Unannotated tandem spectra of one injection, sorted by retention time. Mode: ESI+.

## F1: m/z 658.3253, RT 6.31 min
104.107 = 119
221.016 = 60
258.108 = 239
280.093 = 327
281.100 = 119
296.047 = 60
401.210 = 119
401.227 = 119
401.238 = 60
459.262 = 60
658.334 = 999

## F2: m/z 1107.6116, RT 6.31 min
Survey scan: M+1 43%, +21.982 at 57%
658.330 = 999
1104.251 = 999

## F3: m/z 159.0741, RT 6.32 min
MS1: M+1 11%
70.062 = 999
73.085 = 500
83.060 = 500
99.086 = 500

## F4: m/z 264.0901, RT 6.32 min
61.008 = 500
72.041 = 999
89.037 = 500
98.057 = 500
131.053 = 500
133.016 = 500
133.036 = 999
136.080 = 500
152.068 = 500
176.063 = 500
205.025 = 500
205.039 = 500
205.090 = 500

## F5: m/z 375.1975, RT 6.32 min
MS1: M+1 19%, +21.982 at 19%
60.041 = 85
60.049 = 85
70.062 = 255
74.057 = 170
74.065 = 170
112.083 = 340
112.092 = 85
113.064 = 85
114.069 = 85
115.085 = 170
130.056 = 170
155.082 = 170
158.092 = 671
175.115 = 425
183.077 = 170
201.088 = 170
213.132 = 170
224.101 = 170
259.132 = 170
333.174 = 170
357.197 = 170
375.202 = 999

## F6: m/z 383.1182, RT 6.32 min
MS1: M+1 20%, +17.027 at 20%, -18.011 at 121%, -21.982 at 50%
167.987 = 81
170.002 = 162
181.996 = 81
184.006 = 162
184.028 = 81
203.052 = 999
266.070 = 81
278.067 = 81
323.984 = 81
324.001 = 81

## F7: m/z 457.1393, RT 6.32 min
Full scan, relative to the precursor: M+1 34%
104.106 = 407
198.976 = 163
200.044 = 244
221.016 = 405
280.085 = 999
281.093 = 81

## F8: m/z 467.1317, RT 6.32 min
86.093 = 66
104.106 = 668
198.974 = 66
203.040 = 66
221.018 = 331
229.094 = 66
280.093 = 999
287.011 = 66
287.061 = 199
287.088 = 199
287.099 = 66
335.103 = 199
335.123 = 199
377.077 = 66
408.071 = 66
421.080 = 66

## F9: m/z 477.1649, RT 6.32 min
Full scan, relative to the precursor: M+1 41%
86.093 = 93
104.106 = 311
221.011 = 495
280.088 = 999
467.134 = 47
467.155 = 93

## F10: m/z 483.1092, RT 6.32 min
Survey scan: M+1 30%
104.101 = 500
104.107 = 500
221.026 = 500
221.032 = 250
280.078 = 250
280.100 = 749
296.066 = 999
296.088 = 500

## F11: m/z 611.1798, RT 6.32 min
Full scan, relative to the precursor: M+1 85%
104.057 = 65
104.101 = 65
221.011 = 130
221.024 = 196
267.981 = 65
280.097 = 999
282.074 = 65
296.044 = 65
296.076 = 130
354.065 = 65
355.078 = 65
356.056 = 65
483.052 = 65
537.194 = 65

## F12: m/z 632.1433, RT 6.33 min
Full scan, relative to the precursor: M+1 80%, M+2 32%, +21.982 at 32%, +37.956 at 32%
104.104 = 243
160.037 = 121
176.064 = 121
177.030 = 121
211.022 = 121
221.018 = 121
235.021 = 243
258.095 = 243
258.108 = 606
280.027 = 121
280.078 = 243
280.097 = 243
295.076 = 121
297.087 = 121
298.045 = 603
335.100 = 121
375.186 = 243
473.097 = 999
473.158 = 482
632.146 = 364

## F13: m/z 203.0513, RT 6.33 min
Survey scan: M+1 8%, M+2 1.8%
58.990 = 250
58.994 = 500
70.063 = 749
71.057 = 250
72.080 = 250
86.987 = 500
88.022 = 500
100.014 = 500
100.023 = 999
116.014 = 749
158.126 = 250
203.048 = 250

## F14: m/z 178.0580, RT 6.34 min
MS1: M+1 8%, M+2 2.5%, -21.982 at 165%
91.056 = 999

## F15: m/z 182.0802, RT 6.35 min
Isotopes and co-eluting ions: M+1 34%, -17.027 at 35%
68.046 = 115
77.038 = 115
91.058 = 999
95.049 = 461
107.051 = 230
119.044 = 577
123.041 = 230
123.053 = 346
136.074 = 577

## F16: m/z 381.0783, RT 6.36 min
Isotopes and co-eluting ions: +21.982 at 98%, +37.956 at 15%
168.003 = 749
168.014 = 749
180.006 = 500
182.023 = 999
182.042 = 500
221.018 = 250
249.068 = 250
276.071 = 749
291.073 = 250
337.089 = 250

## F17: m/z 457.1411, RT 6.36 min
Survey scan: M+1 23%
86.096 = 146
104.104 = 287
189.012 = 49
198.974 = 194
200.034 = 146
200.054 = 146
221.024 = 353
242.996 = 49
280.090 = 999
281.892 = 49
288.055 = 49

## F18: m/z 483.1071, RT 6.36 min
89.052 = 333
104.103 = 666
104.111 = 666
221.016 = 666
236.981 = 666
270.141 = 333
280.078 = 999
296.061 = 666

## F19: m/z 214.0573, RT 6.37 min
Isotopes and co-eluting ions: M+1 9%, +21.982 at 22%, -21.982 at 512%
44.052 = 999
68.048 = 999
84.077 = 999
85.022 = 999
93.048 = 999
110.063 = 999

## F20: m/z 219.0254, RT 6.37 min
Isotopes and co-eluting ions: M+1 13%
84.084 = 999
86.029 = 999
129.066 = 999
145.105 = 999
161.123 = 999

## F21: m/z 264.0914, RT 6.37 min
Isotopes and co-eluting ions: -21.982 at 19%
61.008 = 999
70.027 = 500
72.041 = 999
80.053 = 999
81.064 = 500
89.032 = 500
89.037 = 500
98.054 = 500
102.051 = 500
103.020 = 500
109.077 = 500
126.055 = 999
128.070 = 500
130.046 = 500
133.026 = 500
136.077 = 999
140.023 = 500
142.047 = 500
144.056 = 500
172.060 = 999
246.068 = 999
264.091 = 999

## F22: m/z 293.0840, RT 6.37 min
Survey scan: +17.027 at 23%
72.080 = 200
119.997 = 200
174.006 = 200
203.030 = 200
203.046 = 400
205.978 = 400
249.028 = 200
293.088 = 999

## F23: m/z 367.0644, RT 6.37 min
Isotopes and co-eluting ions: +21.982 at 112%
83.064 = 58
150.985 = 116
156.074 = 58
165.984 = 116
166.976 = 58
168.010 = 999
187.074 = 58
233.039 = 116
235.038 = 58
250.058 = 116
250.071 = 116
260.035 = 58
260.051 = 58
262.047 = 58
262.063 = 116
277.065 = 116
279.075 = 58
321.059 = 58
323.074 = 58

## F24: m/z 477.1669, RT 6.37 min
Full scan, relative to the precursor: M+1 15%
104.107 = 271
221.018 = 271
221.034 = 163
280.083 = 999

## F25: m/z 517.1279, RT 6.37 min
104.106 = 164
221.022 = 136
260.031 = 37
280.090 = 999
517.124 = 37

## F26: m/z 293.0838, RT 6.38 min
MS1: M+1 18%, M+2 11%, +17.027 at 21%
203.054 = 500
205.978 = 999

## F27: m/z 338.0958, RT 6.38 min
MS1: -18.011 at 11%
70.067 = 111
83.083 = 55
84.036 = 55
86.095 = 111
95.089 = 55
111.078 = 55
121.100 = 55
146.976 = 999
160.044 = 111
206.046 = 55
221.016 = 55
280.092 = 55

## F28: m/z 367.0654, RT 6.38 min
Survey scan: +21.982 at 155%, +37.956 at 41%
138.972 = 40
150.976 = 121
150.985 = 40
152.073 = 40
155.091 = 40
165.984 = 121
166.995 = 40
168.005 = 999
178.987 = 40
187.074 = 81
196.010 = 121
233.032 = 81
235.042 = 40
235.059 = 81
250.051 = 121
250.071 = 81
260.046 = 40
262.049 = 81
262.058 = 121
277.053 = 81
277.071 = 40
277.090 = 81

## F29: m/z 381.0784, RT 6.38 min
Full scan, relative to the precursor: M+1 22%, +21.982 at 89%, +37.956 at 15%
124.078 = 179
152.993 = 179
165.996 = 357
168.005 = 536
180.000 = 536
182.023 = 999
208.012 = 179
219.017 = 179
247.038 = 179
247.058 = 179
263.064 = 179
264.061 = 179
264.075 = 179
264.086 = 179
274.060 = 357
276.074 = 179
291.073 = 179
291.092 = 179
381.082 = 179

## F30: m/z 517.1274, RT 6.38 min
104.103 = 220
221.020 = 233
280.090 = 999
517.126 = 33

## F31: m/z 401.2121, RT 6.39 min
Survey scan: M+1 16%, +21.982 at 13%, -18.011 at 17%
70.057 = 333
70.064 = 666
102.047 = 333
112.044 = 333
112.087 = 999
112.098 = 333
115.079 = 333
116.066 = 999
116.078 = 999
130.046 = 666
136.061 = 999
140.085 = 999
213.089 = 666
250.096 = 666
258.149 = 999
258.162 = 666
260.028 = 666
286.148 = 999
286.160 = 999
304.145 = 666
304.160 = 999
383.197 = 666

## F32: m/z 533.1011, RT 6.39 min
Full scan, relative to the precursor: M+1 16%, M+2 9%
86.093 = 67
86.102 = 34
104.110 = 386
221.013 = 67
221.030 = 101
236.989 = 168
237.002 = 134
237.013 = 34
275.992 = 34
279.216 = 34
280.088 = 639
295.155 = 34
296.073 = 999
298.130 = 34
315.179 = 34
428.247 = 34
503.171 = 34
533.101 = 34

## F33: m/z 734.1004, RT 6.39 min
198.976 = 8
260.035 = 43
280.085 = 8
396.937 = 12
436.008 = 16
495.503 = 8
495.525 = 8
497.052 = 242
673.031 = 24
673.064 = 22
731.784 = 8
731.833 = 8
734.108 = 999

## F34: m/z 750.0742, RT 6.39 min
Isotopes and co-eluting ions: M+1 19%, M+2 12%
214.933 = 14
214.955 = 14
260.012 = 14
276.008 = 108
291.979 = 14
436.005 = 14
451.964 = 14
497.056 = 224
497.109 = 27
513.012 = 222
513.022 = 298
517.088 = 14
535.215 = 28
566.889 = 14
688.975 = 14
689.001 = 28
689.023 = 41
689.053 = 41
734.081 = 28
734.119 = 28
747.717 = 14
750.074 = 999

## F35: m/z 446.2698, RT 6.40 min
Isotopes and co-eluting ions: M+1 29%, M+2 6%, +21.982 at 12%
44.048 = 209
113.073 = 104
115.081 = 209
140.081 = 104
169.099 = 104
173.123 = 104
185.092 = 104
186.122 = 104
201.116 = 104
211.114 = 522
219.131 = 313
219.143 = 104
227.117 = 104
228.150 = 313
246.160 = 209
292.164 = 209
298.142 = 209
333.199 = 999
333.217 = 415
358.191 = 209
393.242 = 209
428.273 = 209

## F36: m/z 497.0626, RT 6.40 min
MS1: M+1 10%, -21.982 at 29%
167.978 = 107
198.978 = 181
260.028 = 999
436.011 = 52

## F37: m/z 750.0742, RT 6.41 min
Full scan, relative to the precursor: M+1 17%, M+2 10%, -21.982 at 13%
198.978 = 19
214.949 = 12
260.019 = 12
275.997 = 68
436.005 = 12
497.068 = 246
513.035 = 215
566.946 = 12
688.987 = 19
689.009 = 25
689.068 = 12
734.104 = 31
734.131 = 12
747.740 = 19
750.078 = 999

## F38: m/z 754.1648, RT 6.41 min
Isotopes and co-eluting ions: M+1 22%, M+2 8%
104.100 = 93
221.009 = 62
221.026 = 31
260.015 = 31
279.232 = 31
280.090 = 999
480.057 = 31
497.027 = 62
497.087 = 62
513.031 = 31
517.085 = 61
517.101 = 123
517.123 = 286
517.155 = 195
525.075 = 31
693.102 = 62
734.135 = 31
750.013 = 31
750.036 = 124
750.059 = 62
750.113 = 62
751.796 = 31

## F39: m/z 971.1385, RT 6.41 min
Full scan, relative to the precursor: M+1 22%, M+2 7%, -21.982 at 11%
497.078 = 6
734.093 = 31
971.135 = 999

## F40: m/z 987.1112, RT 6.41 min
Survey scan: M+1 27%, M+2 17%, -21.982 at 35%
497.062 = 8
513.041 = 10
734.104 = 37
750.063 = 27
750.101 = 28
971.144 = 18
987.114 = 999

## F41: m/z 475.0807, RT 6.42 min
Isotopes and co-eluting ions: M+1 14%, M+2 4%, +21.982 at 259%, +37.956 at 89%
129.104 = 43
167.987 = 83
198.976 = 302
216.131 = 32
216.144 = 32
216.987 = 32
242.028 = 32
260.028 = 999

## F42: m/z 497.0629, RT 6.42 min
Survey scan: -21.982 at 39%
167.981 = 97
198.976 = 164
260.024 = 999
497.068 = 168

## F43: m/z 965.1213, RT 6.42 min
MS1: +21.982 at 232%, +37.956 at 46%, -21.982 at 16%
104.110 = 5
260.015 = 5
497.049 = 5
497.062 = 5
497.259 = 5
566.906 = 16
627.913 = 5
627.983 = 5
689.005 = 10
689.031 = 5
728.063 = 10
728.112 = 16
750.082 = 96
750.163 = 5
843.001 = 5
904.023 = 26
904.069 = 41
904.931 = 10
962.052 = 5
962.079 = 5
962.131 = 10
965.132 = 999

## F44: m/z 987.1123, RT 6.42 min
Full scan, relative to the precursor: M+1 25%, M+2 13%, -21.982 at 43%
513.035 = 8
734.089 = 59
750.094 = 34
987.114 = 999

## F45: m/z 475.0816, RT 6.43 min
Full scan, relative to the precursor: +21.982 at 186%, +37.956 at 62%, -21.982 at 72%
167.985 = 85
198.970 = 211
242.024 = 50
260.028 = 999
321.973 = 82

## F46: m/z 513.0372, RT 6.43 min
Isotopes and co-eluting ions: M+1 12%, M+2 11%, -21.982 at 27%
198.979 = 33
214.947 = 127
260.024 = 134
276.001 = 999
451.979 = 33
513.034 = 81

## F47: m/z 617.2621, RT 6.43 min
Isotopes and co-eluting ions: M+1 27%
70.060 = 11
86.095 = 11
198.974 = 11
235.122 = 11
260.017 = 11
276.003 = 11
289.084 = 11
351.141 = 11
355.186 = 11
355.200 = 11
389.151 = 11
389.181 = 11
407.236 = 11
471.179 = 23
471.203 = 23
497.024 = 11
497.065 = 34
504.161 = 23
504.189 = 11
615.335 = 34
615.373 = 23
617.271 = 999

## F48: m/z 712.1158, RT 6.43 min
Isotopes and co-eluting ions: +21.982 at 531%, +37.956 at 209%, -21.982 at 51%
238.044 = 45
260.014 = 45
260.028 = 60
436.023 = 45
497.062 = 999
589.991 = 60
590.015 = 60
651.023 = 59
651.056 = 74
651.092 = 45
712.108 = 136

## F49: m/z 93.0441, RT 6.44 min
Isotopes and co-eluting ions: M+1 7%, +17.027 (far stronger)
66.035 = 999
93.046 = 500

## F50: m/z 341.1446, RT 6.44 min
70.066 = 113
85.024 = 38
85.033 = 38
115.036 = 38
116.076 = 38
132.057 = 38
180.117 = 38
192.079 = 999
193.062 = 113
208.107 = 38
209.105 = 284
234.082 = 424
234.115 = 74
243.129 = 38
247.087 = 38
276.071 = 38
276.094 = 75
297.960 = 38
306.089 = 38
306.104 = 75
324.105 = 75
341.149 = 38

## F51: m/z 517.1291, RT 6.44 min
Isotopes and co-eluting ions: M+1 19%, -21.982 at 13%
104.107 = 170
221.011 = 165
280.092 = 999
517.126 = 76

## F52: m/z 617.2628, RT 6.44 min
260.021 = 20
280.083 = 20
350.033 = 10
351.151 = 10
402.088 = 10
471.194 = 30
471.218 = 20
497.062 = 10
504.183 = 20
599.315 = 10
615.335 = 10
617.264 = 999

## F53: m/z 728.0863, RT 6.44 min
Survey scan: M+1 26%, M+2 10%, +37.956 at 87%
238.046 = 81
260.017 = 162
275.996 = 243
296.088 = 81
390.902 = 81
390.924 = 81
451.973 = 243
511.412 = 81
513.022 = 687
513.041 = 999
513.060 = 897
513.935 = 162
544.878 = 81
544.930 = 162
605.945 = 243
605.987 = 518
606.032 = 162
617.243 = 162
617.268 = 243
666.986 = 321
667.015 = 695
667.062 = 695

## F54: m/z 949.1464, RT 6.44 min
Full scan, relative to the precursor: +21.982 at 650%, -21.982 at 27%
497.068 = 20
497.090 = 20
513.018 = 20
550.923 = 61
550.956 = 20
611.997 = 20
672.991 = 20
673.046 = 41
712.142 = 20
728.051 = 20
734.001 = 20
734.092 = 575
734.188 = 40
735.239 = 20
841.569 = 20
888.051 = 41
888.093 = 82
888.139 = 41
927.140 = 20
946.157 = 41
946.200 = 41
949.155 = 999

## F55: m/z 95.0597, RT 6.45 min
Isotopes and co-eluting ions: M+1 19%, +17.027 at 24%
41.036 = 999
68.045 = 999
68.054 = 999

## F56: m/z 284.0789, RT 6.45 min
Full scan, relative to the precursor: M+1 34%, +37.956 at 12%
44.048 = 333
60.045 = 333
69.033 = 333
70.066 = 333
71.065 = 333
74.005 = 333
85.024 = 333
86.092 = 333
98.990 = 333
100.023 = 999
101.030 = 333
101.040 = 666
104.996 = 333
109.018 = 333
110.069 = 333
110.077 = 666
112.025 = 666
122.026 = 333
146.022 = 666
146.036 = 666
166.058 = 666
207.026 = 666

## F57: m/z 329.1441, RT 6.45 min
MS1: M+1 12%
70.062 = 69
84.056 = 347
98.983 = 139
107.061 = 69
119.055 = 69
123.076 = 69
134.067 = 139
134.076 = 139
136.087 = 208
149.069 = 69
151.093 = 139
180.073 = 278
197.103 = 999

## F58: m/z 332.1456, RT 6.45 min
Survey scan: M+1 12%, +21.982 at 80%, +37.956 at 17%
60.082 = 61
71.070 = 46
75.041 = 46
75.048 = 31
86.098 = 184
104.108 = 999
125.001 = 77
125.008 = 61
166.060 = 31
184.068 = 158

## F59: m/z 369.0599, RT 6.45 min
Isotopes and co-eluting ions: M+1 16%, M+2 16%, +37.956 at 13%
112.083 = 44
125.957 = 44
136.062 = 44
142.993 = 44
152.986 = 88
167.983 = 133
167.996 = 88
169.012 = 44
170.003 = 999
192.034 = 44
195.000 = 44
198.002 = 44
209.002 = 44
213.122 = 44
215.003 = 44
235.038 = 44
237.044 = 44
250.029 = 44
252.042 = 88
264.045 = 88
264.061 = 221
325.067 = 88

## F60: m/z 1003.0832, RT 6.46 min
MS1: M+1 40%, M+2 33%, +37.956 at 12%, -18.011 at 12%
528.995 = 185
750.036 = 735
750.078 = 999
766.030 = 370
766.053 = 555
766.076 = 185
942.060 = 185
942.866 = 185
1000.017 = 185

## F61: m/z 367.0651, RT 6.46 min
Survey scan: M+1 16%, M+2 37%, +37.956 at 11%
138.976 = 51
150.976 = 77
156.077 = 51
165.982 = 51
165.993 = 102
168.010 = 999
178.981 = 51
233.026 = 51
250.049 = 77
250.067 = 77
262.049 = 77
277.055 = 51
277.074 = 77
279.084 = 77
321.063 = 51
323.073 = 77

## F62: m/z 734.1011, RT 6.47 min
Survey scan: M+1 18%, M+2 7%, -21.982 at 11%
136.056 = 9
198.970 = 26
260.026 = 76
280.081 = 9
392.036 = 9
396.949 = 9
435.993 = 9
436.014 = 26
436.031 = 9
436.049 = 9
480.984 = 9
495.509 = 17
497.052 = 282
598.989 = 9
673.024 = 34
673.057 = 47
673.093 = 17
691.028 = 9
712.300 = 9
731.818 = 17
731.837 = 9
734.104 = 999

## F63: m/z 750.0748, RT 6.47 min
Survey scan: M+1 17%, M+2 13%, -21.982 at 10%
214.943 = 33
214.955 = 17
260.028 = 50
275.987 = 82
276.001 = 162
397.988 = 17
451.973 = 17
497.052 = 184
497.093 = 116
512.999 = 66
513.047 = 263
627.958 = 33
689.020 = 50
689.042 = 33
734.047 = 17
734.112 = 50
734.134 = 17
747.671 = 33
747.725 = 17
750.070 = 999

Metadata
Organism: Homo sapiens
Acquired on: ABI Sciex 6600 TripleTOF
Sample: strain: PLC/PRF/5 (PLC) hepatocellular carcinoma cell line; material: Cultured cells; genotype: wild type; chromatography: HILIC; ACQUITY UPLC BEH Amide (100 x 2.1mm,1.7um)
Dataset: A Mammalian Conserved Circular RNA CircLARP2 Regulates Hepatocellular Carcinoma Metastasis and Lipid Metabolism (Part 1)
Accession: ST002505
